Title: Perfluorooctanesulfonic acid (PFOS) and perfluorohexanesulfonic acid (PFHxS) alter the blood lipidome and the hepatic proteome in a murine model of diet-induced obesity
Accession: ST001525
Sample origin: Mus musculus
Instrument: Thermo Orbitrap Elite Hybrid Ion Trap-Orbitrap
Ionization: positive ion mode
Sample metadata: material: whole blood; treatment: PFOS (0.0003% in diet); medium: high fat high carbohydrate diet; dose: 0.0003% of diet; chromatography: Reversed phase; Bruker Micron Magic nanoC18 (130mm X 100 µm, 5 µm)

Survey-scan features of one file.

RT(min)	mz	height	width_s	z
24.78	358.065	1.3e3	41	-
24.86	657.299	9.4e3	23	2
24.86	594.290	7.4e3	18	2
24.86	1023.554	4.6e3	54	1
24.86	413.077	4.4e3	27	-
24.86	654.290	3.2e3	27	-
24.86	594.821	2.5e3	31	-
24.86	400.538	2.1e3	31	-
24.86	1019.602	1.5e3	59	-
24.93	676.874	2.0e3	32	-
25.01	478.786	2.8e4	18	2
25.01	492.255	2.5e4	14	-
25.01	470.272	2.3e4	18	2
25.01	489.777	2.1e4	18	2
25.01	487.299	1.3e4	27	-
25.01	651.335	6.5e3	55	2
25.01	668.361	5.0e3	32	2
25.01	670.839	4.5e3	78	2
25.01	659.848	4.3e3	77	2
25.01	679.351	4.1e3	86	2
25.01	617.854	3.1e3	45	2
25.01	684.307	2.9e3	64	2
25.01	681.829	2.7e3	55	-
25.01	662.325	2.1e3	55	-
25.01	747.299	2.0e3	36	-
25.09	679.312	1.1e4	18	2
25.09	616.303	7.6e3	18	2
25.09	619.312	6.6e3	18	-
25.09	1045.599	6.1e3	68	-
25.09	415.213	5.5e3	18	3
25.09	616.834	3.9e3	28	-
25.09	1002.576	3.9e3	63	-
25.09	413.208	3.2e3	23	-
25.09	1067.581	3.1e3	64	1
25.09	676.304	3.1e3	23	-
25.09	939.536	2.5e3	72	-
25.09	983.562	1.7e3	73	-
25.09	564.075	1.3e3	32	-
25.09	673.316	1.2e3	32	-
25.24	673.348	5.1e3	64	2
25.24	690.374	4.1e3	73	2
25.24	681.861	3.6e3	77	2
25.24	639.867	3.5e3	45	-
25.24	701.365	2.7e3	68	2
25.24	703.842	2.3e3	64	-
25.24	650.859	2.3e3	32	-
25.24	1106.652	1.4e3	41	-
25.32	429.889	1.3e4	23	3
25.32	701.325	8.1e3	23	2
25.32	503.276	7.6e3	27	-
25.32	427.883	5.4e3	18	3
25.32	641.325	4.6e3	23	-
25.32	692.851	4.5e3	55	-
25.32	1046.602	3.1e3	64	-
25.32	684.338	2.4e3	18	-
25.32	1111.607	2.4e3	45	-
25.32	706.319	2.2e3	59	-
25.39	500.799	1.6e4	18	2
25.39	492.286	1.5e4	23	2
25.39	514.267	1.3e4	18	2
25.39	511.789	1.1e4	18	2
25.39	509.312	8.8e3	18	-
25.39	422.561	6.1e3	23	3
25.39	638.316	5.5e3	23	2
25.39	407.907	4.8e3	23	3
25.39	415.234	4.1e3	23	3
25.39	1089.625	3.8e3	59	1
25.39	638.847	3.2e3	32	-
25.39	428.237	3.2e3	32	-
25.39	698.317	2.1e3	27	-
25.39	426.585	2.0e3	27	-
25.39	525.310	1.5e3	23	-
25.54	437.571	6.1e3	32	3
25.54	661.880	3.8e3	41	2
25.54	714.865	2.6e3	73	2
25.54	723.377	2.5e3	82	-
25.54	712.889	2.1e3	55	-
25.54	670.393	1.8e3	27	-
25.54	602.853	1.2e3	36	-
25.62	444.564	1.8e4	36	3
25.62	422.582	1.5e4	23	3
25.62	429.909	1.0e4	32	3
25.62	514.299	8.0e3	23	2
25.62	442.912	6.3e3	36	3
25.62	435.585	5.8e3	36	3
25.62	442.559	5.7e3	41	3
25.62	723.338	5.6e3	18	2
25.62	428.258	5.4e3	23	3
25.62	695.361	4.5e3	36	2
25.62	441.261	4.5e3	23	3
25.62	660.329	4.0e3	23	2
25.62	531.325	3.8e3	32	-
25.62	663.338	3.1e3	36	-
25.62	660.861	2.8e3	27	-
25.62	433.933	2.3e3	27	-
25.62	1133.651	2.1e3	59	-
25.62	435.231	1.8e3	27	-
25.69	522.812	8.5e3	18	-
25.69	536.280	6.2e3	23	-
25.69	533.803	5.1e3	23	-
25.69	559.320	3.1e3	37	-
25.69	704.375	1.8e3	73	-
25.69	565.296	1.6e3	41	-
25.77	683.892	2.4e3	50	2
25.77	685.352	2.0e3	27	-
25.77	544.645	1.9e3	45	-
25.77	694.886	1.5e3	41	-
25.77	651.146	1.3e3	50	-
25.85	459.240	2.5e4	36	3
25.85	674.356	2.4e4	18	2
25.85	444.585	1.9e4	18	3
25.85	442.933	1.7e4	18	3
25.85	451.913	1.3e4	18	3
25.85	450.261	1.3e4	18	3
25.85	457.588	9.6e3	18	3
25.85	457.234	9.1e3	18	3
25.85	455.936	7.7e3	36	3
25.85	448.609	6.0e3	18	3
25.85	745.351	3.7e3	32	2
25.85	449.906	3.4e3	23	3
25.85	454.284	2.8e3	23	-
25.85	717.374	2.8e3	41	-
25.85	682.342	2.7e3	27	-
25.85	682.874	2.3e3	27	-
25.85	725.887	1.8e3	54	-
25.85	507.894	1.6e3	62	-
25.85	734.902	1.1e3	32	-
25.92	536.312	5.3e3	18	-
25.92	544.825	5.2e3	18	-
25.92	573.996	3.8e3	46	3
25.92	580.307	3.4e3	50	-
25.92	653.336	2.6e3	50	-
25.92	580.006	2.3e3	36	-
25.92	693.353	2.0e3	64	-
25.92	586.999	1.3e3	27	-
26.00	558.294	3.4e3	27	-
26.00	559.655	2.6e3	41	-
26.00	705.905	2.2e3	27	-
26.00	712.387	2.1e3	76	-
26.00	371.227	1.8e3	141	-
26.07	457.609	3.1e4	18	3
26.07	459.260	2.9e4	18	3
26.07	464.936	2.2e4	23	3
26.07	472.263	1.7e4	18	3
26.07	466.588	1.4e4	32	3
26.07	470.611	1.3e4	37	3
26.07	696.369	1.2e4	23	2
26.07	463.284	1.1e4	32	3
26.07	471.909	9.7e3	23	3
26.07	468.960	5.3e3	14	3
26.07	464.582	4.5e3	37	3
26.07	603.326	1.3e3	23	-
26.15	579.671	3.1e3	37	-
26.15	594.648	3.0e3	60	-
26.15	595.999	2.1e3	32	3
26.15	739.387	1.6e3	39	-
26.15	717.876	1.5e3	41	-
26.23	566.838	4.7e3	14	-
26.23	558.325	2.9e3	73	2
26.23	589.674	1.7e3	27	-
26.23	610.988	1.6e3	36	-
26.23	600.658	1.5e3	36	-
26.30	473.936	2.8e4	36	3
26.30	488.590	2.4e4	36	3
26.30	479.611	2.4e4	23	3
26.30	481.263	1.8e4	45	3
26.30	485.287	1.7e4	36	3
26.30	477.960	1.4e4	36	3
26.30	486.939	1.3e4	36	3
26.30	486.585	7.0e3	36	3
26.30	483.635	7.0e3	32	3
26.30	588.671	7.0e3	41	3
26.30	718.382	5.8e3	36	2
26.30	479.257	3.5e3	36	3
26.30	594.347	3.5e3	41	3
26.30	614.698	2.3e3	30	-
26.30	551.306	1.6e3	216	-
26.30	697.362	1.5e3	18	-
26.38	609.022	4.3e3	44	3
26.38	624.365	3.3e3	50	-
26.38	609.323	3.0e3	73	3
26.38	616.350	3.0e3	41	3
26.38	614.998	2.3e3	53	-
26.38	600.022	1.9e3	27	-
26.38	631.694	1.8e3	36	-
26.38	622.694	1.3e3	22	-
26.45	618.022	9.9e3	41	3
26.45	603.347	9.0e3	36	3
26.45	610.674	2.9e3	39	3
26.45	580.339	2.6e3	114	-
26.45	638.353	1.8e3	35	3
26.45	622.025	1.8e3	27	-
26.53	503.266	2.9e4	21	3
26.53	488.611	2.7e4	21	3
26.53	494.287	2.5e4	35	3
26.53	743.404	1.9e4	21	2
26.53	499.962	1.7e4	21	3
26.53	492.635	1.7e4	35	3
26.53	501.614	1.7e4	35	3
26.53	495.939	1.2e4	21	3
